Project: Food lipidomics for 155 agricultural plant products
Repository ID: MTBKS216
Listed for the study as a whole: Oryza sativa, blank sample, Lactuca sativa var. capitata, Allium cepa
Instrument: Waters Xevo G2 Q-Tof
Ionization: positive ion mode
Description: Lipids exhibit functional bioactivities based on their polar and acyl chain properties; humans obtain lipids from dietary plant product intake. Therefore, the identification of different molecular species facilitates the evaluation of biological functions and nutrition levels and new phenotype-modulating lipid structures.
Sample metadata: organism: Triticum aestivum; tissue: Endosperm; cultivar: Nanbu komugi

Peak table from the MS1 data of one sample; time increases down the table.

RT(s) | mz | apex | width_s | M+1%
310 | 393.307 | 7.2e2 | 4 | -
310 | 101.061 | 6.1e2 | 22 | -
310 | 185.121 | 1.1e3 | 18 | -
310 | 213.149 | 8.2e2 | 17 | -
310 | 237.183 | 7.7e2 | 8 | -
310 | 211.100 | 6.8e2 | 2 | -
310 | 589.484 | 6.8e2 | 3 | -
310 | 591.436 | 6.6e2 | 14 | -
310 | 225.114 | 6.2e2 | 6 | -
310 | 549.490 | 6.1e2 | 2 | -
310 | 153.095 | 6.0e2 | 19 | -
311 | 251.185 | 1.4e3 | 19 | -
311 | 782.565 | 1.1e3 | 3 | -
311 | 207.158 | 9.9e2 | 4 | -
311 | 151.099 | 7.6e2 | 30 | -
312 | 190.959 | 1.3e3 | 32 | -
312 | 260.149 | 7.9e2 | 30 | -
312 | 786.606 | 1.0e3 | 6 | -
314 | 694.587 | 9.2e2 | 12 | -
314 | 169.124 | 8.8e2 | 16 | -
314 | 155.104 | 8.1e2 | 6 | -
314 | 856.679 | 7.9e2 | 5 | -
314 | 197.117 | 6.4e2 | 7 | -
316 | 1192.027 | 1.6e3 | 8 | -
316 | 121.124 | 1.4e3 | 30 | -
316 | 211.134 | 1.3e3 | 21 | -
316 | 844.609 | 9.3e2 | 15 | -
316 | 760.571 | 7.2e2 | 12 | -
318 | 188.957 | 1.7e3 | 14 | -
318 | 684.577 | 7.2e2 | 11 | -
318 | 829.641 | 6.4e2 | 12 | -
318 | 269.140 | 6.0e2 | 34 | -
320 | 828.653 | 1.1e3 | 12 | -
320 | 239.131 | 8.1e2 | 15 | -
322 | 598.537 | 1.7e3 | 7 | -
322 | 752.644 | 1.2e3 | 8 | -
322 | 339.288 | 8.4e2 | 8 | -
322 | 318.192 | 8.2e2 | 22 | -
322 | 385.379 | 7.6e2 | 12 | -
324 | 782.562 | 7.8e2 | 10 | -
324 | 267.157 | 6.5e2 | 22 | -
324 | 165.090 | 6.3e2 | 10 | -
325 | 251.186 | 1.6e3 | 10 | 25
325 | 177.055 | 1.4e3 | 18 | -
325 | 185.117 | 1.1e3 | 10 | -
325 | 707.605 | 9.9e2 | 10 | -
325 | 262.163 | 6.3e2 | 29 | -
326 | 1023.703 | 1.3e3 | 5 | -
326 | 1024.730 | 7.0e2 | 6 | -
327 | 786.601 | 8.4e2 | 4 | -
327 | 177.058 | 8.0e2 | 12 | -
328 | 663.573 | 1.0e3 | 10 | -
328 | 229.145 | 9.6e2 | 24 | -
329 | 629.502 | 8.8e2 | 6 | -
330 | 570.516 | 1.3e3 | 5 | -
330 | 123.083 | 1.2e3 | 4 | -
330 | 272.147 | 8.7e2 | 5 | -
330 | 171.131 | 7.8e2 | 12 | -
330 | 127.075 | 6.8e2 | 4 | -
331 | 1161.027 | 1.1e3 | 6 | -
331 | 137.099 | 7.0e2 | 5 | -
331 | 195.125 | 6.6e2 | 4 | -
331 | 193.127 | 6.5e2 | 8 | -
331 | 101.064 | 6.1e2 | 5 | -
331 | 188.959 | 1.5e3 | 76 | -
331 | 103.112 | 1.4e3 | 11 | -
331 | 600.549 | 1.2e3 | 9 | -
331 | 129.104 | 1.2e3 | 51 | -
331 | 205.083 | 7.8e2 | 7 | -
331 | 173.083 | 6.7e2 | 4 | -
331 | 115.076 | 6.7e2 | 21 | -
332 | 420.320 | 1.3e3 | 13 | -
332 | 922.770 | 1.0e3 | 5 | -
332 | 269.254 | 6.4e2 | 6 | -
332 | 226.182 | 5.9e2 | 15 | -
333 | 139.050 | 8.2e2 | 12 | -
333 | 103.114 | 6.9e2 | 16 | -
333 | 205.092 | 6.7e2 | 5 | -
334 | 1188.016 | 1.1e3 | 4 | -
334 | 213.151 | 7.0e2 | 41 | -
334 | 1048.744 | 6.7e2 | 7 | -
335 | 627.559 | 1.1e3 | 8 | -
335 | 868.685 | 9.2e2 | 10 | -
335 | 684.205 | 9.0e2 | 6 | -
335 | 682.583 | 8.6e2 | 9 | -
335 | 728.640 | 8.5e2 | 9 | -
335 | 251.129 | 7.5e2 | 5 | -
335 | 193.142 | 7.4e2 | 20 | -
335 | 139.046 | 6.6e2 | 20 | -
335 | 927.712 | 6.2e2 | 10 | -
335 | 444.406 | 6.0e2 | 8 | -
335 | 371.312 | 5.9e2 | 14 | -
336 | 427.380 | 1.8e3 | 32 | -
338 | 251.190 | 1.3e3 | 13 | -
338 | 668.626 | 9.9e2 | 8 | -
338 | 782.561 | 6.5e2 | 12 | -
339 | 213.115 | 6.7e2 | 21 | -
341 | 151.098 | 9.5e2 | 10 | -
341 | 1089.817 | 6.5e2 | 7 | -
343 | 211.133 | 1.1e3 | 9 | -
343 | 1046.699 | 8.1e2 | 8 | -
345 | 141.092 | 6.5e2 | 12 | -
345 | 274.159 | 6.4e2 | 9 | -
345 | 1008.760 | 6.2e2 | 8 | -
346 | 197.118 | 8.8e2 | 14 | -
346 | 271.150 | 7.8e2 | 11 | -
346 | 272.154 | 6.8e2 | 12 | -
347 | 171.147 | 1.5e3 | 11 | -
347 | 195.117 | 8.3e2 | 11 | -
347 | 449.332 | 8.0e2 | 9 | -
347 | 1030.724 | 7.3e2 | 3 | -
347 | 856.684 | 6.4e2 | 3 | -
347 | 904.750 | 1.7e3 | 9 | -
347 | 850.671 | 1.1e3 | 4 | -
347 | 255.154 | 1.0e3 | 7 | -
347 | 790.640 | 7.6e2 | 5 | -
347 | 157.086 | 7.4e2 | 17 | -
347 | 261.149 | 6.5e2 | 11 | -
347 | 127.076 | 6.0e2 | 12 | -
348 | 621.543 | 1.3e3 | 9 | -
348 | 195.135 | 1.2e3 | 3 | -
348 | 225.112 | 7.8e2 | 14 | -
348 | 153.093 | 5.8e2 | 16 | -
348 | 115.078 | 6.8e2 | 5 | -
349 | 251.186 | 1.5e3 | 30 | -
349 | 640.627 | 1.4e3 | 5 | -
349 | 708.597 | 1.1e3 | 2 | -
349 | 199.175 | 6.0e2 | 6 | -
349 | 149.935 | 1.4e3 | 4 | -
349 | 653.591 | 1.1e3 | 3 | -
349 | 1056.736 | 8.6e2 | 4 | -
349 | 123.084 | 8.5e2 | 6 | -
349 | 246.169 | 7.6e2 | 11 | -
351 | 626.575 | 1.5e3 | 6 | -
351 | 790.655 | 1.3e3 | 5 | -
351 | 171.151 | 1.1e3 | 16 | -
351 | 696.656 | 7.6e2 | 5 | -
351 | 924.776 | 6.1e2 | 6 | -
352 | 969.778 | 8.8e2 | 10 | 83
352 | 193.146 | 8.7e2 | 19 | -
352 | 782.570 | 7.7e2 | 6 | -
352 | 449.341 | 6.1e2 | 11 | -
353 | 1084.645 | 1.6e3 | 6 | 57
353 | 856.685 | 1.5e3 | 9 | 47
353 | 828.667 | 1.3e3 | 10 | -
353 | 119.090 | 7.9e2 | 11 | -
353 | 1087.642 | 7.5e2 | 6 | -
353 | 255.157 | 6.7e2 | 11 | -
354 | 1010.779 | 8.3e2 | 12 | -
354 | 151.095 | 8.3e2 | 17 | -
356 | 1010.815 | 7.4e2 | 11 | -
356 | 288.186 | 6.2e2 | 10 | -
357 | 169.084 | 1.6e3 | 16 | -
357 | 872.737 | 8.3e2 | 6 | -
357 | 902.733 | 7.3e2 | 12 | -
357 | 209.118 | 6.5e2 | 12 | -
357 | 197.122 | 6.1e2 | 18 | -
359 | 1035.810 | 1.6e3 | 9 | -
359 | 190.958 | 1.4e3 | 26 | -
359 | 1111.663 | 7.6e2 | 6 | -
359 | 205.086 | 7.5e2 | 23 | -
361 | 255.167 | 7.3e2 | 12 | -
361 | 931.815 | 7.2e2 | 9 | -
362 | 427.378 | 1.5e3 | 15 | -
362 | 782.565 | 7.7e2 | 9 | -
362 | 217.106 | 7.4e2 | 10 | -
363 | 229.144 | 1.2e3 | 8 | -
363 | 245.134 | 7.2e2 | 13 | -
363 | 253.178 | 6.9e2 | 5 | -
363 | 371.313 | 6.2e2 | 9 | -
363 | 449.329 | 5.9e2 | 7 | -
364 | 183.100 | 1.4e3 | 10 | -
364 | 1048.710 | 8.4e2 | 7 | -
364 | 654.649 | 1.6e3 | 5 | -
364 | 680.656 | 1.0e3 | 4 | -
364 | 1009.736 | 8.9e2 | 4 | -
364 | 211.098 | 5.9e2 | 12 | -
365 | 427.370 | 1.0e3 | 4 | -
365 | 1047.796 | 1.0e3 | 11 | -
365 | 976.727 | 9.4e2 | 2 | -
365 | 652.597 | 6.1e2 | 11 | -
366 | 804.673 | 1.2e3 | 10 | -
366 | 420.321 | 1.2e3 | 21 | -
366 | 933.796 | 7.8e2 | 14 | -
366 | 195.135 | 6.2e2 | 8 | -
366 | 833.692 | 5.8e2 | 3 | -
367 | 758.224 | 1.4e3 | 6 | -
367 | 123.929 | 1.0e3 | 6 | -
367 | 157.087 | 8.3e2 | 9 | -
367 | 767.659 | 7.4e2 | 5 | -
367 | 871.716 | 1.1e3 | 13 | -
367 | 973.781 | 9.6e2 | 9 | -
367 | 906.770 | 9.5e2 | 12 | 58
367 | 909.730 | 8.2e2 | 6 | -
367 | 444.404 | 7.4e2 | 30 | -
368 | 371.310 | 6.8e2 | 10 | -
368 | 209.118 | 6.2e2 | 15 | -
368 | 1051.743 | 6.0e2 | 9 | -
369 | 399.348 | 1.1e3 | 67 | -
369 | 927.762 | 7.3e2 | 8 | -
369 | 784.596 | 7.0e2 | 8 | -
369 | 241.143 | 6.3e2 | 13 | -
369 | 450.339 | 6.1e2 | 4 | -
369 | 928.746 | 1.7e3 | 6 | -
369 | 926.738 | 1.6e3 | 10 | -
369 | 828.639 | 1.5e3 | 7 | -
369 | 163.132 | 6.7e2 | 12 | -
369 | 449.341 | 6.2e2 | 9 | -
369 | 1048.790 | 6.1e2 | 9 | -
371 | 169.088 | 1.5e3 | 17 | -
371 | 829.657 | 8.9e2 | 7 | -
371 | 1019.726 | 8.2e2 | 6 | 70
371 | 115.077 | 7.9e2 | 15 | -
371 | 1012.806 | 7.4e2 | 10 | -
371 | 828.670 | 7.0e2 | 6 | -
371 | 213.148 | 6.7e2 | 17 | -
371 | 199.170 | 6.7e2 | 19 | -
371 | 185.080 | 5.9e2 | 16 | -
372 | 444.399 | 8.0e2 | 10 | -
372 | 123.081 | 7.6e2 | 8 | -
372 | 1001.776 | 7.6e2 | 8 | -
372 | 245.139 | 7.3e2 | 14 | -
372 | 253.144 | 7.2e2 | 15 | -
372 | 1088.677 | 6.5e2 | 7 | -
372 | 295.203 | 5.8e2 | 11 | -
373 | 863.682 | 8.8e2 | 11 | -
373 | 244.153 | 6.1e2 | 8 | -
375 | 1008.780 | 1.8e3 | 7 | -
375 | 830.698 | 1.3e3 | 9 | -
377 | 190.960 | 1.6e3 | 7 | -
377 | 371.316 | 1.0e3 | 7 | -
377 | 667.604 | 8.8e2 | 11 | -
377 | 714.511 | 8.5e2 | 8 | -
377 | 157.090 | 7.8e2 | 11 | -
377 | 1008.730 | 1.1e3 | 8 | -
377 | 193.144 | 1.0e3 | 15 | -
377 | 1026.799 | 7.5e2 | 3 | -
377 | 114.093 | 5.9e2 | 11 | -
378 | 978.794 | 1.6e3 | 5 | 48
378 | 1008.801 | 1.0e3 | 6 | -
378 | 692.614 | 1.0e3 | 5 | -
378 | 229.149 | 8.6e2 | 4 | -
378 | 399.353 | 8.5e2 | 5 | -
378 | 156.113 | 6.5e2 | 4 | -
378 | 280.159 | 6.1e2 | 4 | -
378 | 201.116 | 5.8e2 | 6 | -
378 | 859.721 | 1.6e3 | 9 | 34
378 | 1034.732 | 1.2e3 | 5 | -
378 | 171.151 | 1.1e3 | 21 | -
378 | 885.721 | 1.0e3 | 5 | 89
378 | 201.113 | 6.4e2 | 8 | -
378 | 137.096 | 6.2e2 | 5 | -
379 | 871.576 | 7.0e2 | 6 | -
379 | 260.149 | 8.2e2 | 12 | -
379 | 667.626 | 7.6e2 | 8 | -
379 | 690.633 | 6.8e2 | 3 | -
379 | 243.121 | 6.1e2 | 15 | -
380 | 845.702 | 9.4e2 | 6 | -
380 | 271.157 | 6.9e2 | 8 | -
381 | 449.338 | 9.5e2 | 10 | -
381 | 225.113 | 7.1e2 | 4 | -
381 | 151.103 | 6.2e2 | 3 | -
381 | 125.107 | 5.9e2 | 4 | -
382 | 905.744 | 1.2e3 | 4 | -
382 | 947.803 | 1.1e3 | 6 | 80
382 | 119.090 | 6.9e2 | 11 | -
382 | 213.153 | 6.2e2 | 11 | -
382 | 1033.795 | 1.1e3 | 3 | -
382 | 903.731 | 9.8e2 | 5 | -
382 | 902.750 | 8.6e2 | 5 | -
382 | 213.113 | 8.3e2 | 20 | -
382 | 428.384 | 7.6e2 | 13 | -
383 | 904.750 | 1.1e3 | 8 | -
383 | 951.769 | 9.6e2 | 7 | -
383 | 854.620 | 9.4e2 | 3 | -
383 | 930.775 | 7.3e2 | 6 | -
383 | 820.720 | 1.3e3 | 7 | -
383 | 195.127 | 9.3e2 | 12 | -
383 | 239.125 | 8.4e2 | 5 | -
383 | 847.718 | 7.1e2 | 7 | -
383 | 825.648 | 6.5e2 | 3 | -
383 | 182.190 | 5.8e2 | 5 | -
384 | 420.326 | 1.2e3 | 9 | -
384 | 933.758 | 7.4e2 | 3 | -
384 | 201.112 | 6.7e2 | 3 | -
384 | 130.159 | 6.4e2 | 3 | -
385 | 710.663 | 1.5e3 | 4 | -
385 | 846.692 | 1.2e3 | 5 | -
385 | 1057.807 | 9.5e2 | 5 | -
385 | 711.657 | 7.0e2 | 4 | -
385 | 209.118 | 6.9e2 | 6 | -
385 | 710.687 | 6.4e2 | 5 | -
385 | 245.140 | 5.9e2 | 9 | -
385 | 822.689 | 5.9e2 | 3 | -
385 | 251.185 | 1.2e3 | 6 | -
385 | 978.791 | 1.2e3 | 6 | -
385 | 1055.778 | 1.1e3 | 6 | -
385 | 171.102 | 1.1e3 | 5 | -
385 | 205.085 | 1.0e3 | 8 | -
385 | 185.116 | 8.5e2 | 6 | -
385 | 401.285 | 7.2e2 | 6 | -
386 | 973.811 | 9.3e2 | 6 | -
386 | 185.120 | 8.5e2 | 16 | -
386 | 103.114 | 8.0e2 | 14 | -
386 | 246.172 | 5.9e2 | 7 | -
386 | 938.744 | 5.8e2 | 6 | -
387 | 978.762 | 1.0e3 | 5 | -
387 | 193.147 | 1.0e3 | 9 | -
387 | 937.753 | 9.2e2 | 6 | -
387 | 1069.729 | 6.7e2 | 5 | -
387 | 979.778 | 6.2e2 | 6 | -
388 | 1070.718 | 6.5e2 | 3 | -
389 | 1079.790 | 1.1e3 | 4 | -
389 | 915.789 | 6.1e2 | 2 | -
389 | 983.803 | 1.0e3 | 5 | -
389 | 288.180 | 6.5e2 | 5 | -
389 | 195.142 | 7.0e2 | 4 | -
389 | 917.728 | 6.9e2 | 1 | -
389 | 449.328 | 6.4e2 | 2 | -
389 | 517.297 | 6.3e2 | 9 | -
389 | 215.129 | 6.0e2 | 6 | -
389 | 225.110 | 5.9e2 | 6 | -
389 | 190.959 | 1.4e3 | 24 | -
389 | 884.696 | 7.1e2 | 2 | -
390 | 399.345 | 1.2e3 | 3 | -
390 | 117.089 | 8.2e2 | 1 | -
390 | 139.047 | 7.4e2 | 1 | -
390 | 668.657 | 6.5e2 | 2 | -
390 | 1079.756 | 1.2e3 | 1 | -
390 | 167.108 | 9.9e2 | 26 | -
390 | 239.139 | 9.2e2 | 1 | -
390 | 1074.853 | 8.3e2 | 3 | -
390 | 927.748 | 8.2e2 | 2 | -
390 | 123.081 | 7.8e2 | 4 | -
390 | 280.165 | 7.1e2 | 3 | -
390 | 267.156 | 9.1e2 | 2 | -
390 | 229.143 | 6.7e2 | 1 | -
390 | 155.104 | 1.1e3 | 4 | -
390 | 1079.775 | 1.1e3 | 4 | -
390 | 219.170 | 6.1e2 | 2 | -
391 | 188.956 | 1.7e3 | 2 | -
391 | 976.771 | 1.1e3 | 3 | -
391 | 115.078 | 8.2e2 | 3 | -
391 | 1080.756 | 7.6e2 | 4 | -
391 | 1009.759 | 6.4e2 | 3 | -
391 | 169.087 | 1.4e3 | 13 | -
391 | 444.402 | 7.2e2 | 12 | -
391 | 983.733 | 6.9e2 | 3 | -
391 | 151.097 | 9.0e2 | 19 | -
391 | 171.106 | 8.4e2 | 4 | -
391 | 165.095 | 7.3e2 | 4 | -
391 | 933.751 | 6.8e2 | 2 | -
391 | 201.117 | 6.3e2 | 3 | -
391 | 977.792 | 6.2e2 | 3 | -
391 | 251.129 | 6.1e2 | 1 | -
391 | 570.524 | 9.7e2 | 2 | -
391 | 119.088 | 7.8e2 | 3 | -
391 | 213.113 | 6.6e2 | 11 | -
391 | 870.717 | 6.6e2 | 7 | -
392 | 839.676 | 1.4e3 | 6 | 56
392 | 114.092 | 6.6e2 | 2 | -
392 | 839.666 | 1.4e3 | 5 | -
392 | 1074.827 | 1.4e3 | 2 | -
392 | 449.338 | 8.8e2 | 5 | -
393 | 744.591 | 1.7e3 | 5 | 57
393 | 267.160 | 8.6e2 | 4 | -
393 | 836.729 | 8.0e2 | 4 | -
393 | 958.798 | 6.1e2 | 2 | -
393 | 420.314 | 1.3e3 | 9 | -
393 | 892.702 | 1.2e3 | 7 | 61
393 | 1002.847 | 8.3e2 | 4 | -
394 | 907.672 | 1.7e3 | 4 | -
394 | 227.133 | 1.2e3 | 5 | -
394 | 642.606 | 7.5e2 | 3 | -
394 | 225.116 | 5.9e2 | 12 | -
394 | 1173.895 | 1.3e3 | 5 | -
394 | 428.374 | 1.1e3 | 2 | -
394 | 371.317 | 8.8e2 | 10 | -
394 | 956.813 | 8.3e2 | 3 | -
394 | 1008.801 | 7.9e2 | 5 | -
394 | 207.158 | 6.7e2 | 5 | -
395 | 1177.830 | 1.2e3 | 5 | 70
395 | 900.763 | 1.1e3 | 4 | -
395 | 155.108 | 9.7e2 | 7 | -
395 | 683.676 | 8.6e2 | 4 | -
395 | 232.156 | 7.6e2 | 4 | -
395 | 185.122 | 7.2e2 | 6 | -
395 | 288.177 | 6.6e2 | 5 | -
395 | 153.093 | 5.9e2 | 8 | -
396 | 712.679 | 1.5e3 | 6 | 37
396 | 883.777 | 7.4e2 | 7 | -
396 | 1077.736 | 7.9e2 | 4 | 70
396 | 262.162 | 6.2e2 | 9 | -
397 | 1030.797 | 1.4e3 | 12 | 81
397 | 211.135 | 1.2e3 | 16 | -
397 | 201.113 | 7.0e2 | 11 | -
397 | 874.740 | 6.5e2 | 12 | -
397 | 956.795 | 5.8e2 | 10 | -
398 | 1031.792 | 1.5e3 | 10 | 50
398 | 171.149 | 1.2e3 | 10 | -
